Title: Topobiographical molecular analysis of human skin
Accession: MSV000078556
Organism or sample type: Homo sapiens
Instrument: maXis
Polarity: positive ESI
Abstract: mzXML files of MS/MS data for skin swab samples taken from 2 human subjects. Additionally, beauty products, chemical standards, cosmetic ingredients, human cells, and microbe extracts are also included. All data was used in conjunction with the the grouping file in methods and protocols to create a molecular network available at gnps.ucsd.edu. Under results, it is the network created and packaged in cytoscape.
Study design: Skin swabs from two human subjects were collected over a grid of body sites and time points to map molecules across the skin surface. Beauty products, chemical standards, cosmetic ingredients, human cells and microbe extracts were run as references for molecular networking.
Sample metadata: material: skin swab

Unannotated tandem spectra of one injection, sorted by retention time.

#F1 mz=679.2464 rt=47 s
strong (>30%): 365.134 337.104 366.135
medium (5-30%): 338.105 367.133 191.085 251.956 271.041 485.057 180.893 269.048 339.105 595.528
weak (<5%): 105.028 361.095 367.672 459.204 337.155

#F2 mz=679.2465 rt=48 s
strong (>30%): 365.134 337.103
medium (5-30%): 366.136 338.109 136.938
weak (<5%): 189.141 391.916 365.209 507.569 366.293 263.029 285.060 362.967 336.711 202.972 427.120 149.063 284.915 333.116 489.076

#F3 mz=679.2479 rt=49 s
strong (>30%): 365.133 337.103 366.136
medium (5-30%): 338.106 367.141 243.098 339.110
weak (<5%): 523.031 202.111 651.032 675.320 496.783 305.924 395.969 422.212 364.199 160.988 459.174 460.551 549.656 261.104 267.147 404.048 418.952 150.982 249.140 312.908 315.124 438.020 452.159 529.087 535.941 656.950

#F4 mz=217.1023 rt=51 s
strong (>30%): 217.103
medium (5-30%): 105.034 196.047 183.098 165.087 171.127 184.100 121.067 200.118 163.005 168.980 173.079 174.131 179.006 195.043 199.056 137.021 158.072 173.133 176.120 194.938 196.941 198.045 201.166 209.067 215.217

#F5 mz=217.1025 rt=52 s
strong (>30%): 217.102
medium (5-30%): 111.043 157.081 137.020 123.081 135.116 151.068 169.161 92.060 151.146 107.080 126.971 105.033 115.006 177.039 215.004 209.073 215.089 116.068 133.101 174.120 181.089 183.101 199.112 210.986 212.986
weak (<5%): 155.010 155.989 173.130

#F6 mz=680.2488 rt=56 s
strong (>30%): 365.134 337.103
medium (5-30%): 366.137 338.109 367.137 442.534 288.984
weak (<5%): 205.045 337.193 364.765 508.739 311.107 514.531 368.146 412.133 339.105 348.052 348.987 363.995 365.076 386.831 422.858 635.997 664.160 243.101

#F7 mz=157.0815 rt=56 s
strong (>30%): 157.082
medium (5-30%): 155.103 124.996 141.087 155.031 129.980 100.076 95.051 139.043 139.071 113.961 119.052 123.079 111.079 137.099 124.965 127.119 137.024 134.051
weak (<5%): 109.100

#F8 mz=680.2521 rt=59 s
strong (>30%): 365.136 337.100
medium (5-30%): 366.137 338.107 367.148 367.134 235.011 173.057 166.083 205.045 513.386
weak (<5%): 432.983 105.032 547.533 243.092 335.144 282.996 639.019 176.994 337.047 368.042 368.136 373.120 278.074 349.192 353.406 488.966 503.091 551.032 623.231

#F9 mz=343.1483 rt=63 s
strong (>30%): 163.074 105.031
medium (5-30%): 164.077 106.035
weak (<5%): 123.043 267.163 268.015

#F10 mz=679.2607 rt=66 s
strong (>30%): 365.133 337.105 366.138
medium (5-30%): 338.107 151.065 243.055 367.143 472.954 552.521
weak (<5%): 165.075 375.000 338.234 524.965 525.657 194.039 225.099 337.196 163.075 323.104 365.268 542.964 138.050 339.108 382.204 451.981 500.169

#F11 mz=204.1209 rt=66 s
strong (>30%): 188.069
medium (5-30%): 118.062 146.058 117.056 115.052 141.089 143.070 189.072 128.046 169.085 131.065 159.090 133.088 142.048 132.083 139.075 105.036 195.049 144.078 122.095 143.993 145.080 153.085 157.089
weak (<5%): 90.036 104.081 184.092 187.096 202.107

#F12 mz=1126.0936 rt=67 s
strong (>30%): 205.096 188.069 922.008
medium (5-30%): 146.058 189.073 206.100 922.982 923.022 159.094 789.993 181.083 117.066 130.062 873.925 118.064
weak (<5%): 147.062 207.091 227.087 377.140 523.081 542.455 440.061 652.940 565.952
